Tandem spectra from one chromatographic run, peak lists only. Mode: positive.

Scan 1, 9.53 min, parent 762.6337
127.081:4 153.158:4 175.108:6 181.115:3 189.089:4 191.181:4 193.207:5 201.158:4 217.110:4 233.154:4 234.154:3 243.208:5 245.161:5 246.183:5 260.128:3 260.236:4 273.193:31 274.191:5 279.122:3 288.125:4 306.134:15 317.185:19 318.193:8 335.196:6 336.185:6 345.181:100 346.181:24 363.188:11 364.197:10 372.247:4 471.352:4 475.289:5 649.372:3 653.596:4 701.491:5 759.595:6

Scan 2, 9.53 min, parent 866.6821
193.132:9 277.155:30 278.155:16 305.151:100 306.151:30 323.162:59 324.162:15 337.173:16 364.179:9 383.184:11 389.277:22 417.279:22 418.276:12 425.224:15 435.286:71 436.290:22 449.300:16 453.299:14 454.302:9 477.293:30 478.308:8 495.306:11 519.337:10 547.417:51 548.418:18 565.418:23 566.421:12 607.428:46 608.428:14 609.445:11 649.477:19 691.487:12 761.599:59 762.602:14 763.622:9 864.599:9

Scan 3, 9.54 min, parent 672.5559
125.059:3 135.117:3 163.111:3 165.091:100 166.094:11 177.090:4 181.122:30 182.123:4 191.106:3 199.110:4 203.105:5 205.121:5 217.121:11 385.232:3 427.354:8 428.361:3 429.371:6 609.496:2

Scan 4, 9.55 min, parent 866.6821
250.139:9 277.155:27 278.137:11 305.152:50 306.152:13 323.162:75 324.163:11 337.176:18 338.181:9 341.173:8 346.161:13 365.174:9 389.275:17 417.278:19 418.285:13 435.285:99 436.286:29 449.299:25 453.293:23 477.296:28 478.298:9 495.309:41 496.306:10 537.349:18 547.416:35 548.410:34 565.419:37 566.427:14 575.404:8 607.433:100 608.441:23 649.471:15 691.494:11 761.601:38 762.610:22 805.567:8

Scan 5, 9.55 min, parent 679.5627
107.087:8 109.098:10 111.121:7 127.112:6 139.072:8 162.100:8 175.146:17 177.091:7 183.219:10 189.163:10 192.137:12 203.144:7 203.181:12 228.102:6 228.200:7 234.117:14 238.143:7 245.153:8 262.106:100 263.115:14 264.124:20 273.266:7 280.116:33 281.100:6 282.130:58 322.270:7 326.303:6 332.190:7 334.287:8 411.355:10 435.348:7 439.350:14 440.365:8 663.463:8 676.538:7 677.508:8

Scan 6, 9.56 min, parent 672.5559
111.043:3 125.060:2 145.100:3 163.111:6 165.091:100 166.094:7 177.088:48 178.089:5 181.122:39 182.127:3 191.109:2 193.119:14 194.123:2 203.106:10 205.124:4 217.122:9 265.177:10 327.198:2 337.233:16 338.236:3 385.238:3 425.320:3 427.355:10 428.360:3 429.371:6 497.383:4 513.259:3 609.482:3

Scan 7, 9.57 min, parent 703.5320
101.073:6 135.117:6 151.035:5 177.088:100 178.093:18 179.100:5 185.074:5 191.093:6 193.119:66 194.123:7 210.160:5 211.203:5 249.140:11 252.264:6 253.194:7 265.174:58 266.175:9 273.184:5 281.201:6 335.182:6 337.232:94 338.237:12 392.281:5 408.321:5 409.288:9 425.326:18 426.325:6 448.361:5 474.346:5 477.327:6 478.331:5 497.370:11 550.413:10 594.392:12 599.459:7 701.401:9

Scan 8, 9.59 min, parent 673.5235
165.091:14 177.088:100 178.090:9 181.122:3 193.120:31 194.122:3 209.151:2 265.176:23 266.181:3 337.233:43 338.237:9 353.264:2 355.243:2 425.319:4 497.377:9 498.381:3

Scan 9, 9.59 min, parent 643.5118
177.088:100 178.091:7 179.103:3 191.102:3 193.120:42 194.122:3 265.174:3 337.234:35 338.232:5 353.263:4 355.243:2 497.379:13 498.384:4

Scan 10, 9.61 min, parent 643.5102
177.088:100 178.089:6 193.119:54 194.120:5 209.149:2 265.178:3 337.234:34 338.237:7 353.264:3 497.379:10 498.385:2

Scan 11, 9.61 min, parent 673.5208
107.086:3 111.042:3 132.096:3 149.094:4 149.131:3 165.089:5 177.089:100 178.092:7 181.118:5 184.148:3 191.097:4 193.118:54 207.138:3 209.157:3 231.133:3 249.149:4 263.103:4 265.178:27 266.171:3 273.184:3 277.171:5 337.236:28 338.235:14 339.245:4 353.270:3 355.245:6 366.260:3 380.156:3 396.368:3 425.323:6 429.361:4 497.381:5 558.381:3 573.485:3 625.377:3 670.481:3

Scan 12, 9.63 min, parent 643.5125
97.094:3 105.070:2 165.094:4 177.088:100 178.091:15 179.099:3 181.195:3 191.104:5 193.119:42 193.195:3 194.121:4 207.140:3 209.154:4 250.185:3 257.158:3 265.181:4 305.250:3 306.255:3 309.231:2 337.233:37 338.243:5 340.239:3 351.231:3 353.264:4 409.298:4 477.327:2 497.383:8 498.385:5 499.414:3 641.204:2 641.622:2

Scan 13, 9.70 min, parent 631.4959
282.161:2 362.191:4 418.251:35 419.260:6 474.313:100 475.316:30 476.317:4 530.373:64 531.378:22 532.381:7 586.436:43 587.445:12 588.445:4

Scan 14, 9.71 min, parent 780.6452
184.076:5 233.128:4 251.139:10 267.092:2 279.132:26 280.138:3 297.144:7 363.257:8 364.263:3 381.277:2 391.258:100 392.264:26 393.258:2 409.267:24 410.268:6 493.400:5 494.391:2 521.395:45 522.398:12 523.395:3 539.403:7 540.427:4 577.455:5 605.461:3 623.453:7 624.463:2 651.532:14 652.529:5 735.588:22 736.592:11 737.597:3 777.560:3 778.541:3

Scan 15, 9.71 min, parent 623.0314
124.042:5 185.948:4 191.955:5 208.966:5 245.937:9 269.940:6 274.934:6 287.963:4 289.940:9 290.006:5 290.934:5 291.937:6 296.260:4 329.968:6 331.955:19 333.954:8 351.970:9 393.973:24 394.973:5 395.962:4 405.374:4 411.988:4 413.982:9 415.976:17 455.994:15 457.990:12 475.993:24 477.990:43 520.008:5 540.005:100 541.008:9 542.014:9 558.014:27 559.014:6 621.396:5 623.031:92

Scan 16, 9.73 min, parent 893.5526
334.162:3 344.145:2 360.149:2 362.157:10 378.149:2 380.169:9 381.174:3 436.230:2 539.241:100 540.243:43 541.249:9 583.230:3 614.245:4 615.255:17 616.257:8 893.555:17

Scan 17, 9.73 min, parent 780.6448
125.062:5 137.101:6 187.093:6 201.162:10 204.103:7 250.080:7 251.136:15 252.124:8 257.189:6 267.079:7 269.164:8 271.117:5 279.132:18 280.126:10 285.097:20 286.099:12 297.144:16 363.267:13 391.260:100 392.259:28 409.276:12 410.268:12 521.393:34 522.392:9 525.330:7 540.402:6 550.471:6 593.208:6 605.406:9 651.510:11 719.497:7 720.516:7 735.590:14 736.576:8 777.544:24 778.549:24

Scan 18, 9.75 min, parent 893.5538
362.161:5 380.170:7 436.231:3 538.232:2 539.241:100 540.244:35 541.246:8 583.232:3 614.248:3 615.257:21 616.261:8 893.556:14

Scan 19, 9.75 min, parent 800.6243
177.091:9 181.115:5 191.111:5 193.086:7 195.103:10 203.071:10 211.143:5 219.057:9 221.081:11 223.095:7 239.091:17 247.052:6 249.077:14 257.108:11 265.072:16 266.070:9 267.085:73 268.097:14 279.090:10 283.086:12 285.097:100 286.098:6 297.168:6 307.072:8 307.262:6 313.237:5 321.145:5 326.093:5 339.144:9 340.142:6 341.159:38 381.154:7 397.219:7 611.475:7 798.575:6 800.627:6

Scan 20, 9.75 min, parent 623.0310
121.064:6 146.822:6 162.004:5 168.006:7 185.946:6 188.965:6 204.954:6 268.987:6 269.929:10 270.275:5 285.954:6 289.937:8 290.929:6 295.169:6 309.955:9 331.953:19 333.951:10 351.958:6 391.973:7 393.970:16 396.364:5 413.970:24 415.982:25 455.983:19 457.991:14 475.990:23 476.993:6 477.993:30 478.989:8 540.006:95 541.001:14 558.014:27 559.023:6 576.519:5 620.402:7 623.035:100

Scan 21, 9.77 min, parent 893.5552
362.157:6 380.169:4 436.233:3 539.241:100 540.244:32 541.249:7 583.235:3 614.249:3 615.257:15 616.260:6 893.552:13

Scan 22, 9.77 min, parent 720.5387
98.061:5 181.116:4 187.143:5 230.200:5 234.144:10 239.239:4 260.125:6 260.202:5 262.145:6 278.136:14 280.145:6 281.220:6 283.164:5 313.268:5 324.144:24 325.154:5 333.174:4 372.254:4 390.261:11 436.267:9 452.309:11 453.306:5 454.273:5 455.279:5 496.285:18 548.392:5 549.376:4 549.414:6 564.433:9 566.411:7 608.412:43 609.404:9 610.400:5 717.493:5 718.530:4 720.542:100

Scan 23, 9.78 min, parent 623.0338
201.162:6 204.973:8 213.119:9 245.936:6 269.941:9 289.948:14 290.932:14 291.934:12 294.935:7 309.326:7 311.946:6 331.957:7 351.969:22 352.939:5 373.964:7 393.971:23 413.943:6 413.981:17 414.980:12 415.976:20 416.951:8 455.990:24 457.974:10 475.991:23 477.963:7 478.003:24 478.967:6 479.015:8 540.007:100 541.013:14 546.447:6 558.014:38 559.020:10 620.402:9 621.430:12 623.030:73

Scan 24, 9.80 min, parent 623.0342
107.087:6 108.008:6 122.027:8 206.965:13 230.146:7 247.931:8 248.982:6 250.986:7 269.942:6 270.979:10 288.943:8 290.009:7 291.915:8 292.930:6 311.945:12 322.322:6 332.957:6 335.345:9 351.958:11 352.960:7 353.955:12 393.969:24 413.960:8 415.974:17 455.994:17 457.000:8 457.977:7 476.002:28 477.992:39 478.986:8 540.005:100 541.002:28 558.012:59 559.021:10 621.417:8 623.030:74

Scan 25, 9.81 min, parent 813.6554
125.093:6 192.067:15 194.159:7 210.072:9 211.052:9 238.071:19 251.090:13 295.143:7 312.140:7 322.191:11 339.098:7 350.196:62 351.203:25 368.206:57 369.216:12 396.274:30 397.289:7 414.277:7 424.269:100 425.277:14 442.282:27 452.329:11 480.331:99 481.335:20 498.344:20 499.345:14 526.413:9 554.404:75 555.408:16 556.414:8 610.471:18 611.467:11 612.454:6 636.590:9 638.459:13 684.548:7

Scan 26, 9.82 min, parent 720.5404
133.103:5 142.053:6 158.111:5 163.151:9 178.122:5 179.070:5 218.114:8 230.155:5 234.146:7 234.183:5 236.140:5 242.127:8 260.133:9 278.139:7 279.145:7 280.169:7 324.146:18 333.057:5 364.249:5 391.264:5 392.279:6 403.256:5 436.267:15 437.267:6 454.299:8 496.290:40 497.298:7 502.392:6 503.399:6 548.399:11 549.398:9 562.412:6 608.415:40 609.421:29 717.554:7 720.539:100

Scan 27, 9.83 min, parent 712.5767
95.084:7 115.041:8 125.021:6 149.059:11 155.105:12 157.099:6 163.059:7 167.138:7 173.096:7 175.152:6 177.052:10 195.066:13 199.154:6 215.140:6 221.044:23 223.061:7 239.055:100 240.053:13 253.269:6 257.062:21 259.081:5 265.158:5 280.248:6 284.260:5 295.120:11 309.251:6 313.126:9 337.260:5 351.171:5 359.218:5 403.304:6 403.365:6 453.333:26 573.481:6 653.520:6 710.532:9

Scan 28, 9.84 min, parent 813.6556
184.073:11 192.064:11 210.073:16 238.071:11 246.143:6 256.079:11 266.138:12 279.083:7 280.263:9 284.153:18 294.139:29 312.140:12 318.129:7 336.145:10 350.194:40 368.211:24 369.219:9 396.275:18 397.275:7 424.269:100 425.263:17 442.278:27 443.280:6 452.326:11 480.335:54 481.336:24 498.342:13 508.402:12 527.411:10 554.407:52 555.415:27 556.411:9 610.472:13 611.481:8 636.596:13 811.575:6

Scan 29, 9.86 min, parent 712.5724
121.063:6 135.046:2 145.103:2 149.058:22 150.061:4 167.064:3 177.055:14 178.063:2 190.104:2 193.052:4 195.068:4 211.060:2 217.195:5 221.045:15 222.048:4 239.055:100 240.061:16 241.064:3 242.072:2 257.067:13 258.070:4 277.211:3 278.255:3 295.121:8 296.128:4 313.127:12 315.172:2 425.256:3 692.587:2

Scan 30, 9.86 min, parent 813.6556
210.080:8 235.097:8 238.070:13 246.151:21 256.081:10 279.093:9 294.134:6 312.146:16 313.141:6 336.142:29 337.149:12 350.195:19 351.199:8 368.205:22 369.216:7 392.203:11 396.275:16 397.270:11 424.269:100 425.271:31 426.270:9 442.277:21 443.279:12 452.332:10 480.329:52 481.339:21 498.342:13 508.399:10 526.415:8 527.412:6 554.405:52 555.410:21 582.476:6 610.464:26 611.473:10 636.603:9

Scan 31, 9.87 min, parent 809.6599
167.098:5 169.049:5 184.077:8 210.075:7 225.180:5 228.087:6 235.094:7 244.133:16 246.147:45 247.152:5 274.147:7 279.082:5 290.138:53 291.136:12 292.160:6 294.136:8 294.210:6 308.151:8 316.121:15 318.128:18 334.126:18 336.142:100 337.149:19 338.145:10 350.204:11 354.159:7 368.209:6 392.206:18 410.240:6 424.271:34 446.234:6 480.328:12 498.343:5 526.403:6 554.404:21 809.650:8

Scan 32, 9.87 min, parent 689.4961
121.102:6 128.139:5 155.011:5 164.121:5 169.047:5 192.108:8 193.042:6 201.160:5 205.160:6 227.163:4 241.071:8 279.165:5 294.232:6 297.134:5 307.267:11 308.265:5 315.145:4 353.115:5 404.381:5 419.341:5 448.265:5 465.256:17 466.251:5 577.314:5 577.367:53 578.369:22 579.384:5 593.536:5 689.495:100

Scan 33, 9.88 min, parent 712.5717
107.052:4 137.061:4 149.058:11 151.075:8 169.046:14 170.047:5 171.121:4 177.053:20 178.055:4 179.034:9 179.068:10 189.164:5 193.047:11 195.065:29 197.079:15 209.109:4 211.064:4 213.077:4 221.044:49 222.048:6 223.061:19 239.054:100 240.056:23 241.071:72 253.100:4 257.066:18 259.077:5 277.103:4 295.114:7 297.131:16 307.264:9 313.129:15 315.140:12 369.187:5 425.254:11 433.304:10

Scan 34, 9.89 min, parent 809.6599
95.087:3 169.046:10 179.032:7 209.084:3 218.152:4 235.098:5 244.132:11 246.151:27 247.150:4 251.087:4 262.147:4 274.105:4 274.142:7 290.140:32 291.142:9 292.150:5 294.150:4 308.150:7 309.160:3 312.140:3 316.118:10 318.134:20 334.127:16 336.144:100 337.145:21 354.150:8 355.164:4 368.211:3 390.192:3 392.206:13 393.216:7 410.220:7 424.271:13 442.277:7 554.405:8 809.661:5

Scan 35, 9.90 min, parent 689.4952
121.101:5 131.094:5 149.100:8 151.077:13 152.084:5 169.051:8 171.118:5 181.120:6 191.144:7 195.067:14 197.077:8 208.140:5 223.058:18 241.072:67 242.077:6 251.139:5 259.083:7 267.191:10 275.208:5 279.184:5 292.191:5 297.127:6 307.261:25 308.262:9 449.246:6 465.246:12 466.237:7 467.263:7 577.373:39 578.374:24 579.382:56 579.512:5 580.399:19 686.411:5 687.625:5 689.493:100

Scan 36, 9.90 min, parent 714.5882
127.081:4 141.051:3 151.074:4 169.050:19 169.086:6 170.051:8 177.054:10 179.031:6 179.072:3 187.149:3 191.183:5 195.065:18 197.081:20 198.082:4 203.186:3 213.077:6 221.046:42 222.047:10 223.060:22 239.057:20 240.058:4 241.070:100 242.075:9 243.072:4 257.066:7 259.077:7 295.119:3 297.134:23 298.141:4 307.264:3 308.264:3 313.133:6 315.157:5 427.259:3 433.316:4 712.494:3

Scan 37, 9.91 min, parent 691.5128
114.103:2 123.112:1 137.100:2 159.122:1 184.065:1 189.163:1 193.200:1 231.175:1 233.194:1 242.080:1 244.077:2 259.208:1 266.147:1 285.203:1 298.265:1 308.270:1 322.231:2 324.281:1 352.395:1 353.117:2 376.351:1 383.361:1 404.283:1 409.169:1 449.259:2 450.249:1 465.247:2 467.260:6 468.269:2 577.373:9 578.381:2 579.386:25 580.384:8 635.450:3 689.503:29 691.511:100

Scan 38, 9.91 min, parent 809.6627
99.045:4 123.049:4 137.097:4 161.096:4 169.049:5 173.159:4 218.156:4 244.131:34 246.151:27 247.152:5 263.160:5 274.145:4 279.092:4 281.108:4 288.127:6 290.139:52 291.141:6 292.158:14 308.150:16 316.119:12 318.135:13 322.118:4 334.132:11 336.143:100 337.152:9 354.155:6 379.315:3 392.202:10 410.216:4 411.220:3 493.417:4 520.327:5 522.345:3 610.460:4 806.617:3 809.657:6

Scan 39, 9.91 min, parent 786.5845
145.100:3 147.116:3 153.140:3 177.163:3 184.072:8 191.075:4 204.185:4 207.179:3 209.073:3 215.190:3 242.074:3 279.087:3 319.132:3 336.143:4 337.148:4 340.318:3 360.251:3 394.192:3 426.296:3 448.191:3 450.203:3 467.358:4 506.209:3 529.328:3 560.330:4 626.485:3 651.525:3 672.438:4 673.435:3 673.469:3 674.460:22 675.455:8 680.546:3 737.587:3 784.576:20 786.586:100

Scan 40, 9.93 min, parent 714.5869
105.072:4 151.075:9 155.072:5 163.151:5 167.071:7 169.050:14 175.154:6 179.031:12 179.067:10 195.061:9 196.068:5 197.081:28 212.065:6 221.044:92 222.045:8 223.061:34 239.055:22 240.058:6 241.071:100 242.073:6 257.064:20 257.229:6 258.064:4 259.089:4 295.114:12 296.118:4 297.132:12 298.138:4 307.191:4 313.130:12 315.142:8 316.155:5 425.252:7 433.306:6 447.314:5 650.569:4

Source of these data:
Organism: Atta texana
Instrument: maXis
Method: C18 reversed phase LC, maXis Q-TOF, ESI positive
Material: fungus garden
Extract: dichloromethane-methanol (2:1)
Setting: fungus garden layer B
Title: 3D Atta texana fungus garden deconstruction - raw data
